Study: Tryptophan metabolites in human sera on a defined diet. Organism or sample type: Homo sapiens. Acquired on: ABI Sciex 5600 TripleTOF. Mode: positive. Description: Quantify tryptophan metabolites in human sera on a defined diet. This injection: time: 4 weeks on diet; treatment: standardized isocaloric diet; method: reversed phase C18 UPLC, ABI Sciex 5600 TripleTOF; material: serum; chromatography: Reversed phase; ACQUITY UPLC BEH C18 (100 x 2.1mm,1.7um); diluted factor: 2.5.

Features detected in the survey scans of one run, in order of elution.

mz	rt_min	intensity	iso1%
313.178	1.34	2.7e2	-
205.108	1.34	2.7e2	-
392.332	1.34	1.5e2	-
257.125	1.34	1.2e2	-
153.143	1.34	1.2e2	-
171.168	1.34	1.2e2	-
131.131	1.34	1.1e2	-
367.344	1.34	1.1e2	-
139.123	1.34	1.0e2	-
131.701	1.34	1.0e2	-
158.168	1.34	1.0e2	-
174.095	1.34	9.4e1	-
395.378	1.34	8.2e1	-
97.036	1.34	8.1e1	-
163.055	1.34	6.3e1	-
122.070	1.34	3.3e1	-
84.050	1.38	6.2e2	-
154.099	1.38	2.5e2	-
169.115	1.38	6.8e1	-
139.087	1.38	6.8e1	-
179.124	1.42	1.4e2	-
177.073	1.42	1.3e2	-
153.070	1.42	8.0e1	-
123.127	1.42	4.0e1	-
231.108	1.46	1.8e2	-
171.127	1.46	6.1e1	-
124.088	1.46	4.7e1	-
224.094	1.50	2.7e2	-
147.128	1.50	2.6e2	-
158.132	1.50	2.5e2	-
221.176	1.50	2.5e2	-
193.143	1.50	2.1e2	-
181.072	1.50	2.0e2	-
381.324	1.50	1.9e2	-
113.972	1.50	1.9e2	-
200.098	1.50	1.8e2	-
220.204	1.50	1.7e2	-
141.176	1.50	1.7e2	-
99.124	1.50	1.6e2	-
127.159	1.50	1.3e2	-
112.086	1.50	1.0e2	-
173.148	1.50	8.7e1	-
107.059	1.50	8.5e1	-
120.076	1.50	7.2e1	-
314.180	1.50	5.9e1	-
101.032	1.54	1.2e2	-
225.282	1.57	6.6e2	-
215.041	1.57	5.3e2	-
129.030	1.57	2.0e2	-
99.052	1.57	1.7e2	-
372.146	1.57	1.7e2	-
234.115	1.57	1.7e2	-
128.078	1.57	1.6e2	-
158.096	1.57	1.6e2	-
139.016	1.57	1.6e2	-
373.141	1.57	1.4e2	-
155.195	1.57	1.4e2	-
198.098	1.57	1.2e2	-
169.216	1.57	1.2e2	-
279.190	1.57	1.1e2	-
230.128	1.57	9.8e1	-
316.170	1.57	9.3e1	-
214.167	1.57	8.2e1	-
161.111	1.57	7.1e1	-
116.118	1.57	7.1e1	-
248.178	1.57	6.3e1	-
148.091	1.57	5.9e1	-
125.072	1.57	5.8e1	-
115.085	1.57	5.6e1	-
178.105	1.57	5.4e1	-
182.082	1.57	4.9e1	-
115.049	1.57	2.6e1	-
75.049	1.61	5.2e1	-
335.163	1.65	1.9e2	-
230.165	1.65	1.5e2	-
171.080	1.65	1.0e2	-
185.174	1.65	7.7e1	-
223.193	1.65	5.3e1	-
132.078	1.69	1.6e2	-
185.111	1.69	1.5e2	-
203.102	1.69	1.2e2	-
87.051	1.69	1.1e2	-
206.139	1.69	7.2e1	-
168.120	1.69	5.1e1	-
107.094	1.69	4.3e1	-
262.230	1.73	5.1e2	-
290.192	1.73	2.9e2	-
90.062	1.73	1.2e2	-
203.993	1.73	8.3e1	-
139.053	1.73	8.1e1	-
167.090	1.73	8.0e1	-
174.133	1.73	7.2e1	-
200.147	1.73	7.0e1	-
125.107	1.73	5.9e1	-
97.109	1.73	5.6e1	-
133.115	1.73	4.8e1	-
85.071	1.73	3.7e1	-
159.060	1.77	7.1e1	-
188.111	1.77	5.2e1	-
60.085	1.77	3.7e1	-
118.132	1.77	3.5e1	-
89.067	1.77	2.5e1	-
355.112	1.80	1.4e2	-
257.142	1.80	1.1e2	-
152.088	1.80	9.7e1	-
445.175	1.80	9.2e1	-
342.137	1.80	8.9e1	-
255.262	1.80	7.0e1	-
83.056	1.80	6.3e1	-
227.129	1.80	5.9e1	-
197.114	1.80	5.6e1	-
127.085	1.80	3.7e1	-
109.086	1.84	5.1e2	-
59.053	1.84	2.3e2	-
218.125	1.84	4.6e1	-
465.502	1.88	3.4e2	-
100.084	1.88	2.8e2	-
179.126	1.88	2.5e2	-
160.113	1.88	2.3e2	-
141.178	1.88	2.1e2	-
383.340	1.88	2.1e2	-
271.121	1.88	1.9e2	-
180.120	1.88	1.9e2	-
271.294	1.88	1.6e2	-
355.153	1.88	1.6e2	-
117.067	1.88	1.4e2	-
155.194	1.88	1.4e2	-
221.140	1.88	1.4e2	-
132.945	1.88	1.4e2	-
137.073	1.88	1.3e2	-
224.094	1.88	1.3e2	-
161.114	1.88	1.2e2	-
121.075	1.88	1.2e2	-
111.053	1.88	1.1e2	-
160.150	1.88	1.1e2	-
172.113	1.88	1.1e2	-
239.262	1.88	1.1e2	-
113.071	1.88	9.6e1	-
285.313	1.88	7.9e1	-
159.093	1.88	7.4e1	-
282.311	1.88	7.3e1	-
137.147	1.88	7.3e1	-
166.916	1.88	7.2e1	-
175.057	1.88	6.6e1	-
125.929	1.88	6.3e1	-
111.091	1.88	6.2e1	-
99.089	1.88	6.2e1	-
97.073	1.88	6.1e1	-
101.087	1.88	5.6e1	-
159.132	1.88	4.6e1	-
150.090	1.88	4.6e1	-
187.164	1.88	4.2e1	-
148.947	1.92	6.9e2	-
167.073	1.92	5.9e2	-
353.359	1.92	5.6e2	32
131.942	1.92	3.8e2	-
219.199	1.92	2.8e2	-
220.135	1.92	2.6e2	-
80.055	1.92	2.4e2	-
168.081	1.92	2.1e2	-
110.069	1.92	2.0e2	-
60.048	1.92	1.9e2	-
126.067	1.92	1.4e2	-
146.094	1.92	1.1e2	-
135.057	1.92	9.7e1	-
148.110	1.92	9.2e1	-
170.098	1.92	9.0e1	-
88.082	1.92	7.8e1	-
135.129	1.92	6.9e1	-
165.109	1.92	6.2e1	-
174.972	1.92	5.9e1	-
141.104	1.92	5.7e1	-
69.038	1.92	4.2e1	-
189.978	1.92	3.8e1	-
186.168	1.92	3.7e1	-
133.942	1.96	4.3e2	-
205.108	1.96	3.3e2	-
150.944	1.96	3.3e2	-
279.191	1.96	3.3e2	-
149.106	1.96	3.1e2	-
351.348	1.96	2.9e2	-
341.135	1.96	2.9e2	-
369.398	1.96	2.9e2	-
113.142	1.96	2.7e2	-
135.940	1.96	2.6e2	-
384.347	1.96	2.6e2	-
192.055	1.96	2.5e2	-
139.126	1.96	2.5e2	-
127.160	1.96	2.0e2	-
392.334	1.96	1.9e2	-
226.938	1.96	1.9e2	-
107.915	1.96	1.9e2	-
279.122	1.96	1.8e2	-
129.066	1.96	1.8e2	-
371.360	1.96	1.7e2	-
126.104	1.96	1.7e2	-
114.101	1.96	1.5e2	-
235.194	1.96	1.5e2	-
199.064	1.96	1.4e2	-
154.103	1.96	1.4e2	-
